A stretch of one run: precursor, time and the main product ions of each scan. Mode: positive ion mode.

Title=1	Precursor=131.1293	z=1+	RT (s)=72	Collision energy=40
55.9352:538 72.9378:317 76.9361:117 84.0811:129 84.9603:1000 85.0847:563 105.0839:111 105.9351:135
107.0016:143
$$$$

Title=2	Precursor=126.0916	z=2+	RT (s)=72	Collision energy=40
59.7586:56 62.3932:96 68.9827:222 70.1912:60 72.7579:52 84.0812:108 86.9931:279 98.0601:122
99.0296:126 105.0039:305 117.0398:1000 126.0915:209 135.0504:445 139.4266:54 145.0349:132 172.2751:54
215.3042:685 244.7362:59
$$$$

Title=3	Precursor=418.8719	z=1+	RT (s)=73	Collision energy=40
95.9562:35 122.9242:130 202.0231:37 236.9058:38 250.8083:41 251.0304:1000 280.1832:39 300.9496:40
300.9838:46
$$$$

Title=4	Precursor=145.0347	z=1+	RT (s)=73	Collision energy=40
62.4506:1000 84.9607:438 114.5346:466 117.0399:492 117.3373:390 145.0349:590
$$$$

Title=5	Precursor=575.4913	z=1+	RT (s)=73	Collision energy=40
122.9247:1000 124.9228:303 206.8860:184 208.8843:115 223.0263:31 236.9048:101 238.0221:29 238.9034:99
290.8474:40 300.9545:48 306.1874:33 320.8661:241 321.8667:53 322.8647:365 323.8124:190 323.8648:85
338.8419:72 575.4899:139
$$$$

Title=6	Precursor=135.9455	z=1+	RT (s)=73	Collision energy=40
50.2888:491 52.3986:516 53.6047:569 55.2249:668 58.4332:511 58.9339:487 59.9412:1000 90.8104:629
116.2785:563
$$$$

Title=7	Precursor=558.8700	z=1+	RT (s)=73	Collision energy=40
79.0333:16 86.0969:21 94.9294:19 104.1075:75 122.9245:235 124.9227:41 176.2122:17 206.8852:33
223.0246:1000 238.9023:22 300.9521:36 306.9855:268 320.8633:25 322.8649:60 323.8141:18 344.6528:18
359.1984:18 390.9451:79
$$$$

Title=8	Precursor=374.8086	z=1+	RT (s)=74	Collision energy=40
122.9246:1000 206.8859:743 207.8890:10 212.8521:11 223.0245:24 290.8462:28
$$$$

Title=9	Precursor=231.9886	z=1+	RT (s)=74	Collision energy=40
70.0656:10 216.1607:25 216.1861:10 231.9885:1000
$$$$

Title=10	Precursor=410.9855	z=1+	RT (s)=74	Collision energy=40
112.8961:19 122.9245:14 157.0348:11 203.0405:12 221.0499:36 230.9222:331 239.0616:13 243.9896:9
249.0462:21 250.8068:9 251.0309:37 253.0290:14 263.0617:34 275.0605:73 300.9599:37 318.9380:254
365.0910:10 410.9851:1000
$$$$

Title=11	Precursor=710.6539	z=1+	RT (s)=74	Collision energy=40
118.0176:83 122.9246:1000 206.8866:400 290.8470:648 300.9386:188 300.9828:388 375.0076:102 487.7962:93
494.8997:99 495.3433:92 578.4289:92
$$$$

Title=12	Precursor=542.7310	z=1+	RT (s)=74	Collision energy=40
122.9246:1000 206.8859:651 214.0055:19 214.0272:35 214.0495:16 290.8470:460 300.9668:22
$$$$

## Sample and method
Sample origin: Triticum aestivum
Instrument: Thermo Q Exactive HF-X Orbitrap
Material: grain
Strain: Zhoumai 22
Extract: 80% methanol
Method: positive polarity, C18
Run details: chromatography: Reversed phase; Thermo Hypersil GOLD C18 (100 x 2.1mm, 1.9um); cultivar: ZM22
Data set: Comparative untargeted metabolomics analysis the wheat grains in cultivars zhengmai 7698 and zhoumai 22
